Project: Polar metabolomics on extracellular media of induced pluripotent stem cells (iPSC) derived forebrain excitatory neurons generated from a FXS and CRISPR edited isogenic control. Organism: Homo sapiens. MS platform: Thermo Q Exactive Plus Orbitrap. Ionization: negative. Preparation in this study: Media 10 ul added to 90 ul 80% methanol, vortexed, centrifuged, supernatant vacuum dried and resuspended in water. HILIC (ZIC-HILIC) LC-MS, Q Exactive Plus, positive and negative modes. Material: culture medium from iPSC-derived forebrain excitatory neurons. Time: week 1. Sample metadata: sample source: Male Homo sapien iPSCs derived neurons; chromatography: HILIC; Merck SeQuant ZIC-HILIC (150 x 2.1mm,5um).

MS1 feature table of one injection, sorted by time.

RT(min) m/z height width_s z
16.05 116.932 4.1e4 20 -
16.05 148.014 3.7e4 7 -
16.05 154.025 3.6e4 6 -
16.05 208.062 3.3e4 6 -
16.05 103.039 3.3e4 12 -
16.05 179.093 3.3e4 6 -
16.07 195.052 5.0e4 7 -
16.07 216.853 4.0e4 7 -
16.07 173.065 3.4e4 6 -
16.10 185.118 4.1e4 10 -
16.10 165.091 3.7e4 15 -
16.10 166.025 3.6e4 6 -
16.10 83.013 3.6e4 6 -
16.10 141.091 3.5e4 7 -
16.12 117.055 4.0e4 19 -
16.17 130.050 4.8e4 12 -
16.17 116.932 3.2e4 6 -
16.19 134.046 2.8e5 9 -
16.19 156.041 6.5e4 55 -
16.19 132.030 6.1e4 7 -
16.19 112.003 6.0e4 17 -
16.19 168.077 5.5e4 30 -
16.19 223.083 5.4e4 4 -
16.19 93.019 5.2e4 15 -
16.19 147.019 4.8e4 22 -
16.19 250.948 4.5e4 49 -
16.19 154.025 4.2e4 6 -
16.19 199.133 3.8e4 9 -
16.19 125.071 3.5e4 6 -
16.19 203.068 3.4e4 7 -
16.19 110.071 3.4e4 17 -
16.19 256.121 3.3e4 4 -
16.19 238.948 3.3e4 6 -
16.19 236.079 3.2e4 4 -
16.22 84.027 6.4e4 16 -
16.22 165.030 4.5e4 9 -
16.24 139.014 6.9e4 28 -
16.24 195.067 6.1e4 17 -
16.24 161.035 6.0e4 9 -
16.24 207.052 5.6e4 17 -
16.24 233.104 5.6e4 3 -
16.24 197.046 4.9e4 6 -
16.24 214.109 4.9e4 6 -
16.24 251.069 4.2e4 4 -
16.24 129.045 4.1e4 17 -
16.24 94.037 4.0e4 19 -
16.24 174.049 3.7e4 10 -
16.24 215.105 3.6e4 10 -
16.24 278.080 3.2e4 4 -
16.27 121.003 5.6e4 15 -
16.27 136.039 4.8e4 38 -
16.27 96.044 4.6e4 17 -
16.29 188.954 4.8e4 20 -
16.31 160.892 3.8e4 9 -
16.34 166.025 5.3e4 10 -
16.34 170.071 5.0e4 30 -
16.34 206.057 4.4e4 6 -
16.34 93.027 4.0e4 7 -
16.34 236.094 3.6e4 4 -
16.34 231.052 3.5e4 4 -
16.36 195.052 3.8e4 7 -
16.39 187.098 5.1e4 25 -
16.39 105.019 5.0e4 10 -
16.39 187.081 3.9e4 9 -
